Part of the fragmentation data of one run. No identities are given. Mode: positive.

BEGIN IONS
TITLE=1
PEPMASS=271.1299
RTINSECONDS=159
113.037 9
123.041 10
125.091 9
147.119 9
154.070 9
167.063 10
207.057 30
249.115 25
251.085 10
271.128 100
END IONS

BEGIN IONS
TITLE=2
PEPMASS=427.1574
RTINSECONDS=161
81.073 7
185.111 8
253.109 7
260.143 7
265.145 7
267.154 12
403.707 7
425.185 13
425.226 11
427.159 100
END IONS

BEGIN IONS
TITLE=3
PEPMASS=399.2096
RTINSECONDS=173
89.058 4
133.089 1
211.094 2
291.162 1
374.691 2
388.227 2
396.200 3
396.702 17
397.207 5
399.209 100
END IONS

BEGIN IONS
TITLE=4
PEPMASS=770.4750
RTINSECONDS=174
87.046 6
89.059 26
133.085 35
177.112 27
221.144 6
427.257 4
753.445 28
754.452 15
755.450 4
770.473 100
END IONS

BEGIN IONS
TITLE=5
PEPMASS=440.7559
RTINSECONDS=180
89.059 89
133.085 52
269.148 25
393.209 26
418.214 15
418.714 16
421.249 17
432.244 100
432.747 21
437.234 23
END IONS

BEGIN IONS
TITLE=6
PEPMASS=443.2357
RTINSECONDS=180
89.060 6
133.085 4
177.114 2
432.245 5
432.744 3
437.236 2
440.227 5
440.729 17
441.229 9
443.235 100
END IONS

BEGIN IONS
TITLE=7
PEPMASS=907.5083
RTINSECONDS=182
89.059 1
133.084 1
177.113 1
221.138 1
886.524 1
903.560 2
903.615 1
904.562 1
905.548 1
907.509 100
END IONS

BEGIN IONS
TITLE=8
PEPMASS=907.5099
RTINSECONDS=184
133.084 1
496.689 1
499.198 1
903.562 1
904.569 1
907.509 100
END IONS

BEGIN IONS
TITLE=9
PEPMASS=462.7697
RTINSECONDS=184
89.060 64
133.085 68
177.109 31
349.181 16
393.216 16
432.250 17
437.234 23
449.243 17
454.260 100
454.761 27
END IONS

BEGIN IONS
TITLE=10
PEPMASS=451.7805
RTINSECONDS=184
89.060 100
133.084 98
145.088 13
177.112 36
221.139 13
349.181 22
405.211 20
437.235 32
443.262 14
449.235 22
END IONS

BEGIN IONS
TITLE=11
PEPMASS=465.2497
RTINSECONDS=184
89.059 10
133.084 17
134.089 3
177.111 8
454.255 8
462.240 16
462.740 15
463.239 5
463.745 3
465.250 100
END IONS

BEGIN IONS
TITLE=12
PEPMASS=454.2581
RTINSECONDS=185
89.059 100
101.060 14
133.084 46
177.112 32
221.135 17
405.211 13
437.236 24
443.266 14
452.229 13
454.252 22
END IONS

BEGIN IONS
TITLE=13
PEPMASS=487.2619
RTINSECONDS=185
89.059 6
133.085 4
177.110 2
449.234 2
476.270 7
476.771 4
484.253 24
484.755 15
485.254 5
487.262 100
END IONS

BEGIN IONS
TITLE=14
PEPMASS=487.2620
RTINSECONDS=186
89.060 8
133.085 6
177.112 3
393.208 2
476.270 7
481.260 2
484.252 26
484.754 19
485.257 7
487.262 100
END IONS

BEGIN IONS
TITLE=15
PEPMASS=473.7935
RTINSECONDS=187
89.059 96
133.085 100
134.089 13
145.087 10
147.037 10
161.098 10
166.087 19
177.110 15
437.236 23
465.279 23
END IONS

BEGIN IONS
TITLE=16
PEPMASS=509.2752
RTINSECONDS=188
89.060 7
133.085 6
181.049 43
343.101 7
498.283 9
498.787 6
506.266 23
506.767 17
507.268 8
509.275 100
END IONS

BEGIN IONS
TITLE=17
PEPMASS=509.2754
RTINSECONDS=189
89.060 8
133.085 5
181.049 35
343.105 4
498.284 9
498.785 6
506.266 30
506.768 22
507.270 7
509.275 100
END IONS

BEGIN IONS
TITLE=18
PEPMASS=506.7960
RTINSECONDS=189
89.060 30
133.085 33
177.113 9
181.049 100
182.054 9
325.093 10
343.104 14
487.291 11
498.285 46
498.788 11
END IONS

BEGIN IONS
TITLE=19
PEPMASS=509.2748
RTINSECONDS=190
89.060 10
133.085 5
177.111 5
181.048 25
498.287 9
498.788 5
506.266 22
506.768 14
507.272 11
509.275 100
END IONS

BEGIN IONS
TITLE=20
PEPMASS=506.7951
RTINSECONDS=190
89.059 62
133.084 41
177.110 18
181.049 100
343.101 18
437.233 16
481.258 17
487.304 16
498.282 74
498.793 43
END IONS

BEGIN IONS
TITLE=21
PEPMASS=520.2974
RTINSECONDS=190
89.059 100
101.059 10
133.085 64
177.112 35
349.186 12
393.213 11
437.236 19
481.262 18
493.263 19
520.295 20
END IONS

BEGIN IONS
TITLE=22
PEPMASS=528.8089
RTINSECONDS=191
89.059 78
133.085 54
177.112 15
207.051 15
349.184 17
393.213 20
437.236 23
481.266 19
520.297 100
520.799 66
END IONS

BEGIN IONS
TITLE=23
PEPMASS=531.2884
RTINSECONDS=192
89.059 6
133.085 8
177.110 3
520.296 9
520.800 8
521.301 3
528.277 25
528.781 17
529.279 7
531.288 100
END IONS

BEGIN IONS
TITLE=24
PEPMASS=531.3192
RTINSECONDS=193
87.045 12
89.060 100
133.085 96
177.112 67
221.137 16
327.200 10
520.294 12
520.799 13
528.277 30
528.783 26
END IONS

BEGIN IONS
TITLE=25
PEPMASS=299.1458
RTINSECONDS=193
116.988 3
119.083 3
183.103 5
207.046 3
223.079 3
263.163 5
281.140 3
281.189 3
297.154 4
299.144 100
END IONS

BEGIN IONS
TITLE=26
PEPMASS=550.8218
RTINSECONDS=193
89.060 62
133.085 50
177.113 36
221.136 12
305.152 12
437.235 25
481.260 24
531.316 15
542.310 100
542.810 76
END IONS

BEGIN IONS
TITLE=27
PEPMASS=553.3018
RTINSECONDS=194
89.060 6
177.111 3
525.285 3
542.310 8
542.816 5
543.314 4
550.292 22
550.795 14
551.296 5
553.301 100
END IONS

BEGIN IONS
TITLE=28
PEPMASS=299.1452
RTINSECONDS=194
85.064 4
159.071 4
182.104 4
189.093 4
214.099 5
223.136 6
250.868 6
265.134 6
282.180 12
299.147 100
END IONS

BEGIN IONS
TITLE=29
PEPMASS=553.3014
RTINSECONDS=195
89.059 9
133.084 12
177.113 4
481.256 2
542.309 10
542.812 8
550.292 22
550.795 12
551.302 8
553.302 100
END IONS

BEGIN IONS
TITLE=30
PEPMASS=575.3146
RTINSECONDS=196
89.060 5
133.085 6
481.260 2
564.324 10
564.823 6
565.326 3
572.305 18
572.808 15
573.308 6
575.314 100
END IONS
